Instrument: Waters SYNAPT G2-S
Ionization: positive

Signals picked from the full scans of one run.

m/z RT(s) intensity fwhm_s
510.351 91 4.0e3 9
621.381 91 3.6e3 10
555.369 92 3.5e3 12
617.321 93 5.4e3 20
331.178 93 4.2e3 31
425.327 93 4.2e3 49
250.179 93 4.0e3 14
538.491 93 3.5e3 9
371.206 94 5.1e3 58
547.472 94 3.9e3 32
467.375 94 3.3e3 8
371.359 96 3.6e3 31
531.260 96 3.4e3 11
340.172 97 4.4e3 19
439.380 97 3.6e3 33
680.618 97 3.6e3 16
875.537 97 3.4e3 9
847.543 97 3.4e3 6
258.246 98 4.3e3 10
723.054 98 3.8e3 17
843.399 98 3.5e3 27
460.183 99 4.1e3 8
614.062 99 3.4e3 8
455.898 99 3.2e3 11
565.363 100 7.6e3 35
465.308 101 5.2e3 11
754.050 101 4.1e3 11
355.155 101 3.4e3 9
311.187 102 4.9e3 19
385.230 102 3.9e3 9
577.950 102 3.6e3 13
483.369 102 3.6e3 8
589.481 103 3.5e3 7
351.252 103 3.5e3 16
281.179 103 3.5e3 8
255.232 106 3.7e3 10
250.120 106 3.2e3 8
339.181 107 5.2e3 16
547.473 107 3.4e3 8
438.355 108 4.4e3 7
615.496 108 4.3e3 42
437.209 108 4.1e3 16
512.416 108 3.6e3 6
654.604 109 3.9e3 22
793.565 110 3.5e3 7
591.497 110 3.5e3 4
146.975 110 3.3e3 15
447.348 111 4.5e3 36
383.245 111 4.1e3 9
497.382 111 4.0e3 10
598.856 112 3.4e3 7
552.635 113 3.6e3 5
455.897 113 3.1e3 7
